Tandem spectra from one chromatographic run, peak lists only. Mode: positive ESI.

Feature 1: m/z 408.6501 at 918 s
195.0648	44
212.0417	22
226.0167	14
243.1905	14
265.0335	16
266.1896	14
268.0787	52
282.0841	18
283.0666	13
284.1132	19
285.1289	20
294.1167	16
296.3305	17
322.1671	18
325.1475	14
331.3666	16
334.2750	14
349.3706	27
350.2745	100
351.3005	20
361.1152	20
362.3279	15
362.9660	15
363.1942	24
364.2215	49
366.2495	59
367.3054	21
376.4043	32
378.3477	15
380.3054	39
381.2102	23
389.3315	47
390.2675	52
391.0574	48
391.3194	92
392.2474	24

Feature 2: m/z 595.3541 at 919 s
195.0114	2
213.0565	6
255.0754	27
271.1017	26
272.1561	3
301.0134	3
311.0714	5
313.1685	100
314.1449	18
315.2343	3
334.9295	3
335.1713	2
378.4135	3
392.3346	6
422.3528	30
423.3350	5
424.4096	3
435.4291	3
436.3707	3
447.3469	2
449.2031	3
450.4247	24
451.3414	2
469.2104	2
470.8969	2
505.3748	3
509.1516	5
526.4756	2
548.3330	2
561.3193	2
565.9576	3
575.4574	10
576.3423	8
577.3978	6
578.4159	4
593.5820	3

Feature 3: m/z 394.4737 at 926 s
121.0003	2
134.1059	100
135.0743	13
143.0363	2
171.0424	2
173.0864	3
199.1105	5
213.1376	2
215.1712	3
227.2071	2
241.1914	2
249.1462	2
251.1134	4
252.1178	5
253.1671	2
266.2438	1
267.1403	5
268.1232	36
269.1303	24
270.1411	2
282.1853	4
283.2133	5
297.2541	2
308.1942	4
309.2261	2
322.2164	26
323.1920	38
324.2116	11
335.1852	5
336.1468	3
337.2598	2
349.1428	2
350.2081	2
375.1565	4
376.2749	4
377.3216	2

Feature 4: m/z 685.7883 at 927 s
214.0533	13
265.0845	6
386.8654	11
389.1779	10
403.1779	7
405.2144	22
411.0844	20
415.3031	9
424.0529	9
427.1780	9
463.1152	13
477.4896	7
515.3242	100
525.7402	12
539.3361	22
545.5844	16
569.3656	13
587.2407	17
596.4594	10
603.2118	25
609.3024	6
613.3077	15
615.4602	8
616.3632	10
639.4590	9
640.3240	44
641.2228	19
652.3034	8
653.2863	33
665.3340	8
666.3702	32
667.4957	14
668.6784	14
669.3688	17
683.3038	12
683.6442	14

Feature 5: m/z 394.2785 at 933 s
134.1170	5
169.0418	2
173.0837	3
195.1007	4
199.0653	9
209.1411	3
211.1567	5
213.1502	4
214.9890	2
225.1045	4
227.1362	3
239.0867	3
241.2500	2
249.1059	4
250.1012	3
251.1187	5
253.1367	4
265.1108	2
267.1425	24
268.1452	100
269.1426	33
270.1365	7
283.2589	4
291.1959	4
293.1003	2
297.1750	2
309.1447	7
311.2072	3
322.1417	2
322.3697	2
323.1281	3
335.2352	14
336.2465	6
375.2642	7
376.3369	5
377.2886	2

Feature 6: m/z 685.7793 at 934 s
303.1465	15
355.0227	74
376.3694	35
377.1180	20
395.1644	56
405.0843	56
412.4592	15
428.0845	20
430.1186	61
439.3029	36
441.4293	21
477.3249	55
512.5536	26
515.1779	29
524.4285	56
535.4597	23
543.2090	18
559.3651	18
569.7725	50
611.3958	86
615.3351	35
617.5574	15
620.8341	21
639.9483	33
640.2415	92
640.4682	21
641.2684	100
647.4045	71
653.1780	26
653.4346	24
667.4580	83
668.2469	96
668.4822	43
669.3026	16
671.1780	46
683.3018	33

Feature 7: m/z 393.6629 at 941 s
117.0874	5
121.0129	5
134.0855	25
171.0394	4
173.0409	5
182.1021	5
195.0611	8
197.8689	4
199.0280	8
211.0570	7
213.0335	5
215.1156	8
227.1345	5
229.2291	6
249.1284	8
251.1683	15
265.2106	5
267.0869	27
268.0880	100
269.1123	52
270.1541	5
279.0586	4
283.1725	7
291.2209	7
295.2541	5
296.2873	9
297.3175	4
309.0705	4
322.1744	14
323.1468	15
335.1996	18
336.2369	8
365.2976	7
375.2426	16
376.3956	10
377.0658	5

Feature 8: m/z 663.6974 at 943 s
218.1593	3
283.3032	2
336.1541	19
337.0735	4
354.1129	3
381.2466	1
449.1711	8
450.2501	2
451.2316	2
467.2192	1
467.4481	1
481.1620	1
489.3112	2
495.2139	26
496.2639	18
497.1864	5
549.2221	30
550.2433	5
551.2370	83
551.7151	2
552.2037	36
552.7607	2
553.2644	6
553.8334	1
586.3265	1
607.2857	100
608.2599	31
609.2829	4
619.1565	1
622.3307	1
641.5944	1
644.4506	1
645.3329	1
647.3604	1
661.3606	1

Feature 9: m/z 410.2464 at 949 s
125.1259	3
127.1461	2
128.0905	3
152.9455	2
195.1301	3
242.9759	2
255.0842	2
283.0903	2
285.0293	2
288.8363	2
295.9004	1
296.3028	30
297.3665	5
298.3343	3
306.2741	3
308.3270	3
310.3105	2
321.2799	2
325.2000	2
326.3781	3
327.2621	2
330.2405	2
362.3809	3
362.8087	2
363.1647	2
364.2522	3
365.2976	1
366.3456	2
379.4543	3
380.2979	100
381.3043	19
390.3570	47
391.2744	14
392.3219	6
392.8692	2
393.2133	3

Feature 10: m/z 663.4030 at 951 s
218.0768	7
336.1134	33
336.7529	2
337.1515	4
354.1650	2
357.1469	2
405.3566	3
424.2156	2
449.1943	16
450.1541	2
451.2553	3
489.2439	2
495.2107	33
496.2295	17
517.3132	2
520.9916	2
543.3751	2
549.2534	55
550.2167	11
550.3884	3
551.2682	99
551.7043	2
552.2110	40
552.6641	2
576.1783	2
595.2759	3
607.2920	100
608.2604	38
608.7357	2
617.3154	2
643.2717	4
643.5583	2
644.2563	3
645.4367	2
646.4321	2
661.2325	2

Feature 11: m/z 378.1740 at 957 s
135.0905	9
143.0786	8
145.1283	12
149.1360	8
155.0496	10
157.0872	46
159.0674	39
171.0670	48
183.1253	23
185.0359	14
197.1056	23
199.0780	13
213.1104	19
225.1799	15
227.2006	11
237.1178	12
239.1127	23
241.0979	10
251.1558	37
252.1620	16
253.1028	91
254.1324	12
255.0652	11
265.1664	15
267.1309	11
269.1761	12
271.2880	9
279.1800	9
281.1168	9
283.1967	20
293.1342	100
294.1234	12
295.2147	41
297.2034	13
307.2994	32
309.1951	45

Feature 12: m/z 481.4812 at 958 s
325.1875	13
326.2354	3
355.1472	100
356.1724	23
357.1737	3
392.2303	2
410.1580	2
434.4906	1
453.2029	1
462.3690	9
463.2742	3

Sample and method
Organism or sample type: Fungi
Mass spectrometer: amaZon X
Study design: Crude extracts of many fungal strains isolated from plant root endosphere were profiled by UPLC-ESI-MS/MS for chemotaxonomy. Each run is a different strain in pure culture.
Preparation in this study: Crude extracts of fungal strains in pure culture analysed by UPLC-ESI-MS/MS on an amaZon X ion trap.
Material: crude extract of pure fungal culture
Setting: root endosphere isolate
Method: UPLC-ESI-MS/MS, amaZon X
Project: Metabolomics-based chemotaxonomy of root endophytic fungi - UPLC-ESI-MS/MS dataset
